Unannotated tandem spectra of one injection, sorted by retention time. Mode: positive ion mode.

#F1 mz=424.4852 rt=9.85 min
Low (<10%): [68.9815; 101.0586; 106.0688; 107.0146; 109.0953; 111.1101; 121.0927; 125.1308; 133.0662; 151.1486; 157.1428; 161.1271; 163.1367; 172.2115; 184.0742; 186.2326; 209.1431; 214.2592; 215.1301; 247.1660; 251.1444; 268.2932; 296.3120; 322.1589; 324.3210; 328.1555; 347.7434; 373.1831; 373.3060; 388.3718]
Mid (10-30%): [238.1282; 256.3004; 282.3224; 288.1198; 353.3518]
Top (>70%): [424.4879]

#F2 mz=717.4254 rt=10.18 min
Low (<10%): [123.0872; 124.0860; 151.1137; 152.1501; 165.0956; 193.1599; 219.0551; 243.1338; 246.2299; 277.2096; 286.2476; 306.2827; 329.3183; 335.3282; 363.1696; 374.2484; 375.4607; 438.4991; 439.5118; 452.5120; 497.3891; 515.0478; 515.2959; 524.3052; 566.6365; 577.1035; 587.5121; 714.4446; 714.7050; 715.7629]
Mid (10-30%): [498.2793; 499.2672; 575.5069; 576.4988]
High (30-70%): [717.4300]
Top (>70%): [497.2807]

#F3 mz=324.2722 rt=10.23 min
Low (<10%): [93.0709; 105.0727; 113.0276; 116.0483; 120.9905; 126.0380; 128.0522; 131.0681; 149.0258; 150.1246; 152.0695; 160.0925; 163.1045; 168.0897; 182.0929; 186.2145; 196.1149; 199.1505; 215.1311; 215.8518; 216.1235; 229.1364; 239.0320; 239.1272; 241.1232; 255.1050; 266.1693; 279.1530; 281.0360; 292.3032; 322.1676]
Mid (10-30%): [99.0233; 112.0185]
Top (>70%): [324.2727]

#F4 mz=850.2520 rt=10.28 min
Mid (10-30%): [184.0655; 224.0638; 239.0941; 263.2480; 281.0501; 297.0804; 301.0504; 342.0366; 343.1551; 355.1218; 357.0721; 359.0325; 360.0646; 371.0056; 374.0902; 416.0460; 430.0833; 431.0905; 438.5053; 439.5021; 446.1240; 452.5155; 510.5457; 510.5820; 522.5897; 538.5933; 552.5109; 781.6108; 782.5810]
High (30-70%): [167.0524; 299.0608; 356.0738; 371.1050; 372.0977; 429.0929]
Top (>70%): [355.0680]

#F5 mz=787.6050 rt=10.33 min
Low (<10%): [124.0834; 136.0543; 146.9767; 155.0070; 165.9719; 177.0285; 180.1016; 180.1307; 181.1301; 251.1945; 251.2481; 279.1581; 355.0611; 373.0829; 390.2775; 471.3627; 508.5683; 522.5779; 523.5987; 548.6153; 559.4746; 579.5633; 599.5098; 600.4969; 601.4922; 667.5070; 669.5558; 689.6577; 733.4818; 783.6925; 785.7430]
Mid (10-30%): [185.0743; 438.4962; 510.5632; 787.5947]
Top (>70%): [184.0736]

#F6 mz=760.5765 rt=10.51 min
Mid (10-30%): [76.8747; 132.0974; 174.1453; 185.0756; 223.0592; 224.0622; 231.7382; 268.2560; 271.2531; 282.2676; 298.0822; 299.0576; 301.2582; 341.0392; 355.0670; 355.1422; 356.0755; 357.0664; 373.1544; 374.0650; 379.3001; 446.1186; 448.0925; 475.3700; 508.5776; 510.5732; 538.6997; 541.5685; 700.6451; 757.5782]
High (30-70%): [297.0782; 371.1009; 372.1031; 429.0882; 760.5755]
Top (>70%): [184.0705]

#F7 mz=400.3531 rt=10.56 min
Low (<10%): [111.0766; 142.1518; 175.1454; 204.1427; 211.0677; 235.2444; 259.1902; 268.2932; 296.3155; 331.1727; 380.4294; 398.4370]
Mid (10-30%): [95.0859; 109.0974; 123.1156; 150.1069; 170.1906; 172.1411; 195.1668; 198.2191; 221.1779; 222.7949; 229.1052; 233.2851; 245.0673; 254.2886; 258.1863; 285.2523; 300.0465; 303.2329; 308.0773; 316.1647; 319.2897; 386.3414; 390.8750]
Top (>70%): [400.3563]

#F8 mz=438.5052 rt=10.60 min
Low (<10%): [97.1020; 108.9731; 223.1308; 242.2482; 257.1499; 263.2805; 270.2900; 270.3325; 303.2890; 311.2155; 321.2790; 335.2153; 343.2918; 343.3544; 360.8840; 371.2243; 404.8435; 435.9431]
Mid (10-30%): [214.2538; 301.2017; 344.0030; 382.2351]
Top (>70%): [438.5047]

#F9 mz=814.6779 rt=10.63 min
Low (<10%): [79.9820; 104.1068; 123.0298; 140.0742; 189.0866; 232.9123; 247.2383; 252.2676; 338.2646; 510.5418; 589.4888; 654.5029; 676.5989; 812.8149]
Mid (10-30%): [185.0728; 185.0918; 186.0783; 248.2435; 273.2917; 391.1862; 524.4825; 538.5980; 566.7261; 604.5962; 617.6079; 634.6200; 635.6263; 672.3400; 796.6592; 797.6626; 811.7895; 812.6202]
High (30-70%): [264.2677; 265.2715; 616.6013]
Top (>70%): [184.0722]

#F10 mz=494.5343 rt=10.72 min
Low (<10%): [109.0983; 123.1255; 137.1358; 173.0878; 175.1494; 193.0194; 193.1520; 195.2184; 197.0529; 207.2089; 226.2473; 242.2918; 243.8914; 244.2702; 251.1275; 254.2810; 256.2660; 257.1033; 264.2700; 270.2812; 270.3287; 272.2972; 277.2046; 284.3055; 285.1136; 296.3315; 307.1605; 364.4027; 378.4056; 380.4131; 427.3927; 440.1017; 462.8052; 474.8822; 479.4935]
Top (>70%): [494.5342]

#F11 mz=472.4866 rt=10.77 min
Low (<10%): [94.0681; 175.1030; 189.1105; 282.3051; 292.1008; 341.2201; 359.2757; 393.7168; 413.1833]
Mid (10-30%): [124.0922; 151.1532; 152.0734; 190.0136; 204.0259; 213.1546; 227.2552; 234.1721; 277.2184; 287.1720; 300.9073; 303.3085; 325.2949; 333.1827; 339.1890; 410.1263; 414.8618; 425.3773; 429.2932; 430.7524; 433.4009; 456.3364; 469.3730; 469.5539; 470.3770; 470.4617]
Top (>70%): [472.4850]

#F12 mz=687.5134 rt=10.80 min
Mid (10-30%): [123.0892; 123.1289; 124.0858; 131.0720; 133.0869; 183.1369; 234.0204; 241.0788; 242.0644; 258.2981; 312.1799; 317.2401; 325.2632; 336.3672; 342.3158; 370.3585; 371.3192; 395.2849; 403.2524; 404.2949; 414.2838; 425.4641; 431.3334; 449.4421; 454.5555; 466.5421; 484.4325; 522.6168; 549.5009; 644.4614; 684.5245; 685.5277; 685.5733]
High (30-70%): [620.5311; 685.4343]
Top (>70%): [619.5298]

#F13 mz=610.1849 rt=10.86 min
Low (<10%): [93.9934; 95.0834; 140.1872; 151.0415; 167.0565; 227.0375; 268.9703; 283.0463; 285.0417; 313.3124; 421.0405; 478.5176; 522.5909; 538.5856; 608.6724]
Mid (10-30%): [147.0681; 149.0433; 240.0987; 241.0997; 281.0503; 283.3196; 285.0096; 286.3101; 299.0648; 301.0648; 357.0639; 359.0198; 400.9890; 415.0446; 510.5613; 520.5789; 521.5893]
High (30-70%): [239.0977; 356.0718]
Top (>70%): [282.3172; 355.0691]

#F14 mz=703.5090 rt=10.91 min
Low (<10%): [109.0804; 153.0922; 165.1174; 175.1422; 177.1075; 185.0703; 194.9940; 201.1258; 204.7617; 209.1079; 245.1163; 247.2058; 253.0711; 255.0744; 281.0504; 281.2385; 288.1459; 291.2178; 303.8969; 309.2881; 322.1635; 334.1735; 349.3602; 433.7025; 434.2975; 466.5128; 619.5393; 634.5068; 639.4785; 645.5283; 689.9539]
Mid (10-30%): [124.0831; 510.5554; 511.5501]
High (30-70%): [184.0743]
Top (>70%): [703.5099]

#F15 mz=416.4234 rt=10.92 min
Low (<10%): [129.0857; 162.9966; 176.0641; 207.1350; 217.0989; 235.0211; 243.1193; 263.0985; 288.2066; 288.2573; 310.0262; 331.1860; 356.1886; 361.3051; 369.2984; 379.4053; 403.3509; 414.3149]
Mid (10-30%): [105.1329; 124.1230; 140.0805; 189.0802; 216.1305; 246.0352; 275.1006; 320.1310; 373.3048]
Top (>70%): [416.4241]

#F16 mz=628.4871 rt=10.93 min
Low (<10%): [97.0744; 117.0929; 130.0931; 141.1653; 150.1094; 176.0780; 208.1326; 209.9172; 214.9203; 239.1324; 249.1451; 254.2760; 263.8901; 281.2881; 282.3158; 284.2664; 309.2788; 310.2864; 314.3261; 319.2118; 439.5273; 492.6014; 493.5637; 522.5945; 560.6277; 560.9952; 561.6498; 585.5133; 591.1302]
Mid (10-30%): [132.1027; 313.2722; 337.2870; 492.5529; 562.5068]
High (30-70%): [561.5049]
Top (>70%): [560.5051]

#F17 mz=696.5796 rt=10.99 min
Low (<10%): [108.0799; 156.9767; 157.1092; 163.0213; 175.1530; 181.1171; 209.1137; 235.0934; 266.3243; 297.3249; 307.2757; 399.3657; 424.4946; 537.4496; 539.6979; 576.5767; 597.5651; 630.7029; 659.6080; 679.1307; 694.6929; 694.7820]
Mid (10-30%): [263.1997; 311.3326; 311.3662; 312.3437; 370.3905; 538.6786; 551.4030; 560.5180; 562.5910; 607.4753; 692.6667; 694.7356]
High (30-70%): [561.5879]
Top (>70%): [560.5810]

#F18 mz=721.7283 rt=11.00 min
Low (<10%): [231.2840; 333.3072; 393.4753; 439.3375; 496.4264; 501.3730; 516.6721; 549.6087; 552.9548; 580.6083; 596.7719; 608.9433; 609.5853; 609.6425; 609.7112; 611.6714; 643.7357; 663.3785; 664.3364; 665.1155; 665.7576; 666.6896; 668.0772; 686.6434; 690.0997; 719.0499]
Mid (10-30%): [495.4192; 552.5026; 553.5063; 665.6705]
High (30-70%): [551.4961; 608.5814; 663.6622; 664.6602]
Top (>70%): [607.5758; 685.6457]

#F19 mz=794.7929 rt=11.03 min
Low (<10%): [127.1070; 127.1248; 129.1035; 129.1347; 129.9815; 131.1131; 132.1653; 134.1094; 136.1570; 137.1493; 283.3446; 309.2802; 555.8738; 594.6536; 607.9033; 609.6003; 653.6013; 669.1848; 685.6754]
Mid (10-30%): [131.1578; 134.1439; 135.1127; 135.1347; 136.1143; 136.1290; 137.1097; 551.4973; 552.4996; 665.6592]
High (30-70%): [130.1062; 607.5809; 608.5905; 664.6620]
Top (>70%): [130.1374; 132.1438; 663.6545]

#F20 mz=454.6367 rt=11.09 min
Mid (10-30%): [97.1315; 123.1264; 142.9382; 185.0705; 195.2321; 233.1834; 256.8837; 266.0905; 281.8711; 330.9556; 379.7976; 399.7822; 434.2880; 436.9020; 442.4923; 452.0490; 452.7144]
Top (>70%): [452.6566]

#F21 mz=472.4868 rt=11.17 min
Low (<10%): [174.9936; 189.0078; 193.0021; 269.2426; 273.2989; 310.3436; 412.2207; 427.2555; 442.3087]
Mid (10-30%): [111.1210; 153.0835; 164.1214; 191.1041; 202.1349; 216.9219; 221.0044; 222.1883; 238.2488; 244.2910; 247.7580; 274.3021; 286.3196; 292.2351; 308.2635; 323.2387; 345.1660; 355.1079; 385.2771; 460.4545; 470.3257; 470.4345; 470.4790; 470.5525]
High (30-70%): [469.5502]
Top (>70%): [470.3806; 472.4843]

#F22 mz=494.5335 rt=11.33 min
Low (<10%): [139.0895; 147.1211; 149.1290; 152.0904; 226.2505; 253.1479; 254.2465; 254.2846; 257.2569; 268.2890; 270.2756; 270.3125; 301.1035; 350.8777; 359.1811; 386.9850; 414.4808; 414.9746; 437.2490; 439.8132; 454.4972; 455.4869; 476.4852; 477.5184; 479.5186; 482.9678; 491.4268]
Mid (10-30%): [97.1034; 156.8583; 228.2358; 242.2461; 242.2866; 284.2988; 478.5060]
Top (>70%): [492.5454; 494.5330]

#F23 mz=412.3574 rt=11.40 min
Low (<10%): [84.9510; 111.1127; 145.0943; 158.1520; 163.0714; 163.1146; 186.1859; 212.2370; 234.2313; 237.2405; 240.2689; 266.0460; 282.0465; 298.2738; 301.1541; 327.2178; 343.2153; 363.9993; 369.2325; 371.2290; 382.4148; 394.2164; 396.4099; 400.6757; 410.4874]
Mid (10-30%): [110.1009; 111.0791; 130.1571; 135.1194; 146.0921; 172.1653; 205.1645; 301.2645; 326.8224; 410.4346]
Top (>70%): [412.3582]

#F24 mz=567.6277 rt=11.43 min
Low (<10%): [270.3181; 310.3349]
Mid (10-30%): [138.1259; 153.1593; 159.1101; 173.1886; 198.9703; 226.2466; 240.2729; 263.1352; 268.2932; 283.2599; 285.1654; 285.3265; 288.1978; 296.2816; 296.3365; 298.2659; 298.3037; 311.2902; 339.1424; 358.3393; 361.1405; 455.1962; 455.5101; 492.5385; 510.5629; 511.5600; 520.5676; 520.6050; 521.5920; 564.6080; 565.5858; 567.6339]
High (30-70%): [283.3147]
Top (>70%): [282.3136]

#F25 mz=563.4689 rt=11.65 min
Mid (10-30%): [95.0873; 124.0896; 135.0016; 149.0231; 187.0370; 240.2571; 252.2679; 253.2728; 254.2879; 263.3001; 264.2708; 265.2681; 270.1759; 270.3197; 281.1588; 282.3492; 310.3277; 312.1738; 345.2348; 364.3440; 442.3499; 464.5107; 474.4597; 478.5340; 510.5670; 511.5804; 516.5560; 520.5748; 521.5964; 546.5917; 560.5306; 561.3279; 561.3611; 563.4744]
High (30-70%): [268.2962]
Top (>70%): [282.3132]

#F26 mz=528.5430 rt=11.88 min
Mid (10-30%): [124.0343; 132.0952; 133.0703; 135.1142; 193.1358; 209.1853; 240.2792; 254.2780; 255.2877; 264.1634; 268.2595; 268.3083; 269.2958; 270.2818; 270.3080; 282.2644; 282.3160; 283.3093; 283.3441; 290.2719; 349.2373; 357.2733; 376.1480; 391.2744; 439.2169; 443.1122; 452.4731; 459.2316; 482.3473; 483.3781; 526.5564; 526.6210; 526.7170]
High (30-70%): [526.5888]
Top (>70%): [525.5856; 528.5457]

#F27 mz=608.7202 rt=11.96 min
Low (<10%): [109.1062; 124.1334; 139.0988; 153.0681; 177.1699; 191.0253; 205.0548; 240.2841; 242.3066; 254.3073; 256.2910; 264.2794; 269.2860; 271.3400; 280.8707; 282.2416; 283.3427; 286.3289; 296.3420; 299.0935; 307.3315; 324.3615; 331.2865; 369.3523; 384.4446; 387.4008; 397.1488; 413.3467; 417.3043; 465.5455; 486.7464; 538.6522]
Mid (10-30%): [268.3152; 520.6121; 608.7155]
Top (>70%): [282.3363]

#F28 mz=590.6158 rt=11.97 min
Mid (10-30%): [116.1149; 119.0962; 121.1090; 137.0806; 138.1112; 158.9748; 166.1140; 210.1789; 221.0124; 256.2814; 261.0931; 262.2765; 279.1842; 293.2063; 295.2350; 303.2193; 307.1991; 307.3300; 310.3287; 315.0424; 322.3526; 326.3557; 407.2947; 415.3334; 445.1228; 545.3983; 558.4581; 587.2256; 587.4906; 587.5244; 587.5903]
High (30-70%): [309.3196; 325.3479; 588.5769; 590.6177]
Top (>70%): [308.3201]

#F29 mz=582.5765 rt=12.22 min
Mid (10-30%): [177.0865; 195.0220; 242.2804; 276.9172; 283.3130; 283.3460; 284.2924; 284.3208; 296.3319; 298.3081; 299.3335; 300.2835; 300.3109; 308.2302; 310.3335; 311.2893; 313.1845; 338.3913; 344.3334; 401.3896; 466.5111; 492.5541; 495.5648; 503.8473; 510.5557; 511.6003; 519.4759; 520.5615; 520.7134; 527.4116; 527.5394; 580.6974; 582.5847]
High (30-70%): [255.2835; 282.3130]
Top (>70%): [254.2793]

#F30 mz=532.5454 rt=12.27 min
Low (<10%): [136.0826; 167.1166; 199.0603; 257.1022; 259.1172; 268.2953; 270.3263; 275.1124; 293.2515; 301.1190; 321.2435; 352.3595; 358.2119; 455.5150; 486.3839; 490.1965; 491.4957; 502.5031; 516.4925; 516.5241; 520.4891; 529.3844; 529.4969]
Mid (10-30%): [118.9784; 124.0839; 135.0033; 175.0380; 262.2592; 280.2827; 351.4124; 468.4903; 511.7915; 529.2874; 529.5576]
High (30-70%): [530.5378]
Top (>70%): [532.5464]

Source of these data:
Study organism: Pseudomonas aeruginosa group
Acquired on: maXis
Health: cystic fibrosis
Setting: pH 7
Material: sputum culture in artificial CF medium
Study: WinCF pH Experiments
